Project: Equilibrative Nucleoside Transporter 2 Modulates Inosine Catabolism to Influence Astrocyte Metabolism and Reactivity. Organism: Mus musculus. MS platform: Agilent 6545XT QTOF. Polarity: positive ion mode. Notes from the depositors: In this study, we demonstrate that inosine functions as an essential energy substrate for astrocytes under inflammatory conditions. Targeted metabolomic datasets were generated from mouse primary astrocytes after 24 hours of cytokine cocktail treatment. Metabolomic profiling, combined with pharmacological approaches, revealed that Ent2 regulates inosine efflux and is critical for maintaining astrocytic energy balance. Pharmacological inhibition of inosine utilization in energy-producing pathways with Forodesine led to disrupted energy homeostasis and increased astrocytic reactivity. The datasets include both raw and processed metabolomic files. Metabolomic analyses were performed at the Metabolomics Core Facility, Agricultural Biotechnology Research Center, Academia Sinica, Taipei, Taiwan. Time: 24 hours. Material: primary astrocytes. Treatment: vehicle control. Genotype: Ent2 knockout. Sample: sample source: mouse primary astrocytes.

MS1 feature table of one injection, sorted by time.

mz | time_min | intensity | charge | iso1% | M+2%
183.102 | 0.69 | 3.2e2 | - | - | -
391.284 | 0.69 | 3.1e2 | - | - | -
122.096 | 0.70 | 3.2e2 | - | - | -
123.055 | 0.72 | 2.8e2 | - | - | -
126.021 | 0.76 | 4.5e2 | - | - | -
70.065 | 0.76 | 3.3e2 | - | - | -
290.883 | 0.77 | 3.2e2 | - | - | -
109.101 | 0.81 | 3.8e2 | - | - | -
139.094 | 0.81 | 3.2e2 | - | - | -
127.074 | 0.81 | 2.9e2 | - | - | -
548.299 | 0.82 | 1.7e3 | 1 | 32 | -
444.379 | 0.82 | 1.4e3 | - | - | -
281.050 | 0.82 | 1.2e3 | - | - | -
485.289 | 0.82 | 1.2e3 | - | - | -
167.054 | 0.82 | 1.1e3 | - | - | -
313.273 | 0.82 | 1.0e3 | - | - | -
445.118 | 0.82 | 9.6e2 | - | - | -
628.192 | 0.82 | 9.1e2 | 1 | 40 | -
480.156 | 0.82 | 8.1e2 | - | - | -
121.101 | 0.82 | 5.9e2 | - | - | -
149.023 | 0.82 | 5.7e2 | - | - | -
79.054 | 0.82 | 4.0e2 | - | - | -
537.148 | 0.82 | 3.2e2 | - | - | -
207.031 | 0.83 | 9.6e2 | - | - | -
716.549 | 0.83 | 7.6e2 | - | - | -
149.045 | 0.83 | 7.2e2 | - | - | -
389.111 | 0.83 | 6.6e2 | - | - | -
730.564 | 0.83 | 6.0e2 | - | - | -
686.538 | 0.83 | 5.9e2 | - | - | -
804.602 | 0.83 | 4.1e2 | - | - | -
91.054 | 0.84 | 1.3e3 | - | - | -
562.324 | 0.84 | 1.2e3 | - | - | -
518.298 | 0.84 | 1.1e3 | 1 | 34 | -
672.524 | 0.84 | 9.3e2 | - | - | -
606.350 | 0.84 | 8.3e2 | - | - | -
584.471 | 0.84 | 8.0e2 | - | - | -
628.497 | 0.84 | 7.9e2 | - | - | -
570.455 | 0.84 | 7.7e2 | - | - | -
614.482 | 0.84 | 7.5e2 | - | - | -
489.958 | 0.84 | 7.4e2 | - | - | -
355.283 | 0.84 | 7.0e2 | - | - | -
760.575 | 0.84 | 6.5e2 | - | - | -
658.507 | 0.84 | 6.4e2 | - | - | -
392.253 | 0.84 | 5.6e2 | - | - | -
482.403 | 0.84 | 5.2e2 | - | - | -
540.445 | 0.84 | 5.2e2 | - | - | -
316.320 | 0.84 | 3.8e2 | - | - | -
137.013 | 0.85 | 1.7e3 | - | - | -
487.961 | 0.85 | 1.6e3 | - | - | -
838.907 | 0.85 | 8.4e2 | - | - | -
107.086 | 0.85 | 8.1e2 | - | - | -
526.430 | 0.85 | 8.0e2 | - | - | -
372.976 | 0.85 | 6.7e2 | - | - | -
253.996 | 0.85 | 6.1e2 | - | - | -
502.373 | 0.85 | 5.5e2 | - | - | -
295.117 | 0.85 | 5.2e2 | - | - | -
532.383 | 0.85 | 4.7e2 | - | - | -
397.200 | 0.85 | 3.8e2 | - | - | -
723.923 | 0.86 | 1.5e3 | - | - | -
485.963 | 0.86 | 1.2e3 | - | - | -
719.928 | 0.86 | 1.0e3 | - | - | -
955.890 | 0.86 | 8.1e2 | - | - | -
957.887 | 0.86 | 7.6e2 | - | - | -
725.920 | 0.86 | 7.4e2 | - | - | -
602.946 | 0.86 | 5.5e2 | - | - | -
842.902 | 0.86 | 3.4e2 | - | - | -
1074.870 | 0.86 | 7.8e2 | - | - | -
387.192 | 0.86 | 6.4e2 | - | - | -
228.195 | 0.88 | 5.3e2 | - | - | -
606.941 | 0.89 | 5.2e2 | - | - | -
1191.850 | 0.89 | 3.5e2 | - | - | -
190.125 | 0.90 | 6.3e2 | - | - | -
1076.866 | 0.90 | 6.1e2 | - | - | -
1072.872 | 0.91 | 5.4e2 | - | - | -
959.884 | 0.91 | 5.0e2 | - | - | -
246.242 | 0.91 | 6.4e2 | - | - | -
840.905 | 0.91 | 6.4e2 | - | - | -
836.909 | 0.91 | 3.1e2 | - | - | -
367.232 | 0.92 | 1.6e3 | - | - | -
59.049 | 0.92 | 1.4e3 | - | - | -
648.414 | 0.92 | 1.4e3 | - | - | -
445.287 | 0.92 | 1.2e3 | - | - | -
604.943 | 0.92 | 7.9e2 | - | - | -
503.652 | 0.92 | 7.0e2 | - | - | -
547.679 | 0.92 | 5.2e2 | - | - | -
614.384 | 0.93 | 1.6e3 | 2 | 55 | -
564.357 | 0.93 | 1.6e3 | - | - | -
477.266 | 0.93 | 1.6e3 | - | - | -
636.397 | 0.93 | 1.5e3 | 2 | 51 | -
592.371 | 0.93 | 1.5e3 | 2 | 55 | -
658.409 | 0.93 | 1.4e3 | 2 | 61 | -
489.313 | 0.93 | 1.3e3 | - | - | -
608.383 | 0.93 | 1.3e3 | - | - | -
680.423 | 0.93 | 1.3e3 | 2 | 68 | -
570.357 | 0.93 | 1.1e3 | 2 | 49 | -
235.154 | 0.93 | 1.1e3 | - | - | -
467.300 | 0.93 | 1.1e3 | - | - | -
548.344 | 0.93 | 1.1e3 | 2 | 78 | -
702.436 | 0.93 | 1.0e3 | - | - | -
533.339 | 0.93 | 1.0e3 | - | - | -
423.275 | 0.93 | 1.0e3 | - | - | -
251.999 | 0.93 | 9.4e2 | - | - | -
652.408 | 0.93 | 9.2e2 | - | - | -
103.075 | 0.93 | 8.9e2 | - | - | -
245.136 | 0.93 | 8.6e2 | - | - | -
504.319 | 0.93 | 7.9e2 | - | - | -
724.448 | 0.93 | 7.6e2 | 2 | 76 | -
696.435 | 0.93 | 7.6e2 | - | - | -
488.978 | 0.93 | 7.4e2 | - | - | -
502.291 | 0.93 | 7.1e2 | - | - | -
692.440 | 0.93 | 6.8e2 | - | - | -
511.326 | 0.93 | 6.7e2 | 2 | 66 | -
177.112 | 0.93 | 6.7e2 | - | - | -
437.234 | 0.93 | 6.5e2 | - | - | -
400.342 | 0.93 | 5.8e2 | - | - | -
371.227 | 0.93 | 5.8e2 | - | - | -
533.003 | 0.93 | 5.7e2 | - | - | -
418.246 | 0.93 | 4.6e2 | - | - | -
349.182 | 0.94 | 1.2e3 | - | - | -
393.208 | 0.94 | 1.1e3 | - | - | -
179.937 | 0.95 | 4.7e2 | - | - | -
138.910 | 0.95 | 4.2e2 | - | - | -
398.240 | 0.95 | 3.8e2 | - | - | -
143.018 | 0.96 | 1.1e3 | - | - | -
300.201 | 0.96 | 9.8e2 | - | - | -
163.959 | 0.96 | 7.8e2 | - | - | -
434.311 | 0.96 | 7.6e2 | - | - | -
158.996 | 0.96 | 5.2e2 | - | - | -
84.996 | 0.96 | 4.7e2 | - | - | -
83.998 | 0.96 | 4.2e2 | - | - | -
125.025 | 0.96 | 4.1e2 | - | - | -
126.021 | 0.96 | 3.9e2 | - | - | -
101.008 | 0.96 | 8.5e2 | - | - | -
124.076 | 0.96 | 5.5e2 | - | - | -
492.915 | 0.96 | 3.7e2 | - | - | -
155.946 | 0.96 | 3.6e2 | - | - | -
74.096 | 0.96 | 3.2e2 | - | - | -
165.956 | 0.96 | 3.2e2 | - | - | -
141.109 | 0.97 | 9.6e2 | - | - | -
144.015 | 0.97 | 4.6e2 | - | - | -
139.971 | 0.97 | 4.4e2 | - | - | -
194.117 | 0.98 | 1.4e3 | - | - | -
240.152 | 0.98 | 4.1e2 | - | - | -
373.936 | 0.99 | 4.2e2 | - | - | -
72.081 | 1.00 | 4.1e2 | - | - | -
255.003 | 1.00 | 3.8e2 | - | - | -
215.223 | 1.01 | 1.3e3 | - | - | -
146.165 | 1.01 | 8.4e2 | - | - | -
158.165 | 1.01 | 6.1e2 | - | - | -
152.070 | 1.01 | 6.0e2 | - | - | -
99.971 | 1.01 | 4.8e2 | - | - | -
127.122 | 1.01 | 3.6e2 | - | - | -
116.071 | 1.01 | 3.0e2 | - | - | -
109.076 | 1.01 | 2.9e2 | - | - | -
473.264 | 1.01 | 1.4e3 | 1 | 26 | -
203.222 | 1.01 | 9.2e2 | - | - | -
129.139 | 1.01 | 7.9e2 | - | - | -
172.132 | 1.01 | 3.9e2 | - | - | -
165.054 | 1.01 | 3.4e2 | - | - | -
367.132 | 1.01 | 2.8e2 | - | - | -
726.881 | 1.03 | 5.3e2 | - | - | -
222.112 | 1.03 | 4.6e2 | - | - | -
79.054 | 1.03 | 3.0e2 | - | - | -
105.954 | 1.04 | 4.5e2 | - | - | -
112.076 | 1.04 | 2.8e2 | - | - | -
281.137 | 1.07 | 3.7e2 | - | - | -
118.032 | 1.07 | 3.6e2 | - | - | -
1072.872 | 1.07 | 2.6e2 | - | - | -
1074.869 | 1.08 | 3.3e2 | - | - | -
959.882 | 1.08 | 2.6e2 | - | - | -
602.945 | 1.09 | 3.7e2 | - | - | -
606.941 | 1.09 | 3.4e2 | - | - | -
564.356 | 1.09 | 2.9e2 | - | - | -
139.087 | 1.10 | 1.1e3 | - | - | -
175.152 | 1.10 | 5.2e2 | - | - | -
955.889 | 1.10 | 4.3e2 | - | - | -
840.905 | 1.10 | 3.9e2 | - | - | -
367.131 | 1.10 | 3.4e2 | - | - | -
118.978 | 1.10 | 3.0e2 | - | - | -
1076.866 | 1.10 | 2.8e2 | - | - | -
133.086 | 1.11 | 1.6e3 | - | - | -
327.200 | 1.11 | 1.3e3 | - | - | -
202.179 | 1.11 | 8.3e2 | - | - | -
196.126 | 1.11 | 4.9e2 | - | - | -
112.052 | 1.11 | 4.6e2 | - | - | -
96.068 | 1.11 | 3.7e2 | - | - | -
348.032 | 1.11 | 3.6e2 | - | - | -
724.884 | 1.11 | 3.1e2 | - | - | -
84.003 | 1.11 | 3.1e2 | - | - | -
90.935 | 1.11 | 2.5e2 | - | - | -
110.048 | 1.12 | 8.8e2 | - | - | -
126.070 | 1.12 | 6.8e2 | - | - | -
226.180 | 1.12 | 6.1e2 | - | - | -
159.059 | 1.12 | 3.7e2 | - | - | -
115.087 | 1.12 | 2.9e2 | - | - | -
113.071 | 1.13 | 4.4e2 | - | - | -
109.039 | 1.13 | 4.0e2 | - | - | -
492.915 | 1.13 | 3.3e2 | - | - | -
98.060 | 1.13 | 3.0e2 | - | - | -
386.083 | 1.14 | 1.2e3 | - | - | -
286.997 | 1.14 | 9.9e2 | - | - | -
143.082 | 1.14 | 5.6e2 | - | - | -
283.949 | 1.14 | 3.2e2 | - | - | -
283.019 | 1.14 | 3.1e2 | - | - | -
227.175 | 1.15 | 1.4e3 | - | - | -
402.071 | 1.15 | 5.2e2 | - | - | -
347.036 | 1.15 | 4.2e2 | - | - | -
316.968 | 1.15 | 3.3e2 | - | - | -
434.311 | 1.15 | 3.2e2 | - | - | -
227.223 | 1.16 | 1.0e3 | - | - | -
144.927 | 1.16 | 2.7e2 | - | - | -
175.053 | 1.16 | 2.6e2 | - | - | -
255.181 | 1.16 | 7.4e2 | - | - | -
228.195 | 1.16 | 4.5e2 | - | - | -
314.062 | 1.16 | 4.4e2 | - | - | -
425.362 | 1.17 | 3.6e2 | - | - | -
85.910 | 1.18 | 3.7e2 | - | - | -
399.346 | 1.19 | 5.3e2 | - | - | -
251.981 | 1.19 | 3.0e2 | - | - | -
427.376 | 1.20 | 6.8e2 | - | - | -
223.977 | 1.21 | 5.0e2 | - | - | -
209.154 | 1.21 | 4.0e2 | - | - | -
391.283 | 1.21 | 3.6e2 | - | - | -
151.112 | 1.21 | 3.1e2 | - | - | -
149.024 | 1.21 | 7.4e2 | - | - | -
279.180 | 1.21 | 3.7e2 | - | - | -
155.945 | 1.22 | 1.2e3 | - | - | -
375.934 | 1.22 | 4.9e2 | - | - | -
179.106 | 1.22 | 4.1e2 | - | - | -
185.117 | 1.22 | 3.2e2 | - | - | -
169.085 | 1.23 | 9.7e2 | - | - | -
55.054 | 1.23 | 7.4e2 | - | - | -
139.050 | 1.23 | 3.5e2 | - | - | -
251.998 | 1.23 | 3.3e2 | - | - | -
721.926 | 1.23 | 3.0e2 | - | - | -
485.963 | 1.23 | 3.0e2 | - | - | -
747.808 | 1.23 | 2.7e2 | - | - | -
134.063 | 1.24 | 1.5e3 | - | - | -
95.086 | 1.24 | 1.2e3 | - | - | -
516.336 | 1.24 | 1.2e3 | - | - | -
102.127 | 1.24 | 9.8e2 | - | - | -
139.972 | 1.24 | 7.7e2 | - | - | -
176.875 | 1.24 | 7.3e2 | - | - | -
181.123 | 1.24 | 6.3e2 | - | - | -
101.041 | 1.24 | 5.7e2 | - | - | -
728.878 | 1.24 | 4.6e2 | - | - | -
166.060 | 1.24 | 3.6e2 | - | - | -
57.070 | 1.24 | 3.3e2 | - | - | -
225.111 | 1.24 | 2.6e2 | - | - | -
167.107 | 1.25 | 1.3e3 | - | - | -
121.101 | 1.25 | 1.1e3 | - | - | -
101.060 | 1.25 | 9.6e2 | - | - | -
109.101 | 1.25 | 8.9e2 | - | - | -
151.130 | 1.25 | 8.8e2 | - | - | -
317.173 | 1.25 | 7.0e2 | - | - | -
182.154 | 1.25 | 5.0e2 | - | - | -
203.976 | 1.25 | 3.7e2 | - | - | -
208.170 | 1.25 | 3.6e2 | - | - | -
391.908 | 1.25 | 3.5e2 | - | - | -
313.162 | 1.25 | 3.0e2 | - | - | -
198.185 | 1.25 | 3.0e2 | - | - | -
181.177 | 1.25 | 2.5e2 | - | - | -
107.072 | 1.26 | 1.4e3 | - | - | -
79.054 | 1.26 | 1.3e3 | - | - | -
235.019 | 1.26 | 1.0e3 | - | - | -
178.158 | 1.26 | 9.6e2 | - | - | -
115.076 | 1.26 | 8.7e2 | - | - | -
159.059 | 1.26 | 8.6e2 | - | - | -
118.978 | 1.26 | 7.4e2 | - | - | -
155.108 | 1.26 | 4.6e2 | - | - | -
277.181 | 1.26 | 3.8e2 | - | - | -
222.149 | 1.26 | 3.4e2 | - | - | -
148.112 | 1.26 | 1.6e3 | - | - | -
152.107 | 1.26 | 1.3e3 | - | - | -
81.070 | 1.26 | 1.2e3 | - | - | -
111.080 | 1.26 | 1.0e3 | - | - | -
99.044 | 1.26 | 1.0e3 | - | - | -
176.143 | 1.26 | 8.4e2 | - | - | -
560.362 | 1.26 | 8.1e2 | - | - | -
114.092 | 1.26 | 7.1e2 | - | - | -
84.003 | 1.26 | 6.5e2 | - | - | -
461.042 | 1.26 | 5.9e2 | - | - | -
226.158 | 1.26 | 5.8e2 | - | - | -
196.132 | 1.26 | 5.2e2 | - | - | -
155.070 | 1.26 | 4.8e2 | - | - | -
55.990 | 1.26 | 4.8e2 | - | - | -
213.145 | 1.26 | 4.7e2 | - | - | -
211.133 | 1.26 | 4.4e2 | - | - | -
147.091 | 1.26 | 4.3e2 | - | - | -
374.945 | 1.26 | 3.8e2 | - | - | -
346.125 | 1.26 | 3.2e2 | - | - | -
162.127 | 1.27 | 1.6e3 | - | - | -
154.123 | 1.27 | 1.5e3 | - | - | -
77.038 | 1.27 | 1.4e3 | - | - | -
74.096 | 1.27 | 1.4e3 | - | - | -
106.065 | 1.27 | 1.3e3 | - | - | -
237.195 | 1.27 | 1.2e3 | - | - | -
120.081 | 1.27 | 1.1e3 | - | - | -
139.075 | 1.27 | 1.0e3 | - | - | -
372.139 | 1.27 | 9.7e2 | - | - | -
288.288 | 1.27 | 9.3e2 | - | - | -
170.117 | 1.27 | 7.7e2 | - | - | -
107.086 | 1.27 | 7.3e2 | - | - | -
141.066 | 1.27 | 6.9e2 | - | - | -
88.112 | 1.27 | 6.9e2 | - | - | -
604.388 | 1.27 | 6.8e2 | - | - | -
118.013 | 1.27 | 6.4e2 | - | - | -
153.091 | 1.27 | 6.1e2 | - | - | -
109.076 | 1.27 | 5.8e2 | - | - | -
161.107 | 1.27 | 5.8e2 | - | - | -
291.145 | 1.27 | 5.2e2 | - | - | -
648.415 | 1.27 | 4.9e2 | - | - | -
172.096 | 1.27 | 4.8e2 | - | - | -
94.065 | 1.27 | 4.6e2 | - | - | -
248.051 | 1.27 | 4.6e2 | - | - | -
157.943 | 1.27 | 4.5e2 | - | - | -
178.873 | 1.27 | 4.3e2 | - | - | -
180.138 | 1.27 | 4.2e2 | - | - | -
127.112 | 1.27 | 4.1e2 | - | - | -
112.059 | 1.27 | 4.0e2 | - | - | -
238.181 | 1.27 | 3.9e2 | - | - | -
224.200 | 1.27 | 3.7e2 | - | - | -
165.091 | 1.27 | 3.5e2 | - | - | -
144.081 | 1.27 | 3.2e2 | - | - | -
267.158 | 1.27 | 3.2e2 | - | - | -
198.149 | 1.28 | 1.4e3 | - | - | -
113.060 | 1.28 | 1.3e3 | - | - | -
212.143 | 1.28 | 1.0e3 | - | - | -
128.107 | 1.28 | 9.1e2 | - | - | -
131.083 | 1.28 | 6.7e2 | - | - | -
140.107 | 1.28 | 6.3e2 | - | - | -
124.111 | 1.28 | 5.2e2 | - | - | -
205.134 | 1.28 | 4.1e2 | - | - | -
95.024 | 1.28 | 3.9e2 | - | - | -
306.242 | 1.29 | 1.0e3 | - | - | -
102.091 | 1.29 | 9.9e2 | - | - | -
281.161 | 1.29 | 9.1e2 | - | - | -
141.091 | 1.29 | 7.1e2 | - | - | -
131.070 | 1.29 | 5.4e2 | - | - | -
153.102 | 1.29 | 4.8e2 | - | - | -
229.227 | 1.30 | 1.7e3 | - | - | -
329.007 | 1.30 | 1.7e3 | - | - | -
533.339 | 1.30 | 1.6e3 | - | - | -
530.322 | 1.30 | 1.5e3 | - | - | -
295.156 | 1.30 | 1.5e3 | - | - | -
401.261 | 1.30 | 1.5e3 | - | - | -
374.220 | 1.30 | 1.5e3 | - | - | -
172.144 | 1.30 | 1.5e3 | - | - | -
95.060 | 1.30 | 1.4e3 | - | - | -
393.209 | 1.30 | 1.4e3 | - | - | -
555.352 | 1.30 | 1.4e3 | - | - | -
97.040 | 1.30 | 1.4e3 | - | - | -
309.156 | 1.30 | 1.4e3 | - | - | -
289.012 | 1.30 | 1.3e3 | - | - | -
115.086 | 1.30 | 1.3e3 | - | - | -
247.020 | 1.30 | 1.3e3 | - | - | -
604.353 | 1.30 | 1.3e3 | - | - | -
240.232 | 1.30 | 1.2e3 | - | - | -
522.352 | 1.30 | 1.2e3 | - | - | -
153.138 | 1.30 | 1.1e3 | - | - | -
281.004 | 1.30 | 1.1e3 | - | - | -
365.157 | 1.30 | 1.1e3 | - | - | -
197.968 | 1.30 | 1.0e3 | - | - | -
489.816 | 1.30 | 1.0e3 | 2 | 68 | -
398.326 | 1.30 | 1.0e3 | - | - | -
692.403 | 1.30 | 9.9e2 | - | - | -
88.076 | 1.30 | 9.3e2 | - | - | -
370.013 | 1.30 | 9.2e2 | - | - | -
96.045 | 1.30 | 8.9e2 | - | - | -
87.044 | 1.30 | 8.5e2 | - | - | -
221.139 | 1.30 | 8.4e2 | - | - | -
197.074 | 1.30 | 8.4e2 | - | - | -
249.135 | 1.30 | 8.4e2 | - | - | -
171.988 | 1.30 | 8.3e2 | - | - | -
226.928 | 1.30 | 8.2e2 | - | - | -
459.280 | 1.30 | 7.9e2 | - | - | -
392.749 | 1.30 | 7.9e2 | - | - | -
146.060 | 1.30 | 7.7e2 | - | - | -
103.021 | 1.30 | 7.6e2 | - | - | -
169.133 | 1.30 | 5.7e2 | - | - | -
272.975 | 1.30 | 5.3e2 | - | - | -
180.102 | 1.30 | 5.3e2 | - | - | -
135.081 | 1.30 | 5.2e2 | - | - | -
112.076 | 1.30 | 5.2e2 | - | - | -
100.952 | 1.30 | 4.6e2 | - | - | -
329.157 | 1.30 | 4.4e2 | - | - | -
144.102 | 1.30 | 3.8e2 | - | - | -
85.028 | 1.30 | 3.3e2 | - | - | -
524.273 | 1.31 | 1.6e3 | - | - | -
127.086 | 1.31 | 1.6e3 | - | - | -
114.056 | 1.31 | 1.6e3 | - | - | -
131.027 | 1.31 | 1.5e3 | - | - | -
206.139 | 1.31 | 1.4e3 | - | - | -
255.955 | 1.31 | 1.4e3 | - | - | -
159.082 | 1.31 | 1.4e3 | - | - | -
340.258 | 1.31 | 1.4e3 | - | - | -
461.132 | 1.31 | 1.4e3 | - | - | -
496.338 | 1.31 | 1.3e3 | - | - | -
283.950 | 1.31 | 1.3e3 | - | - | -
148.043 | 1.31 | 1.2e3 | - | - | -
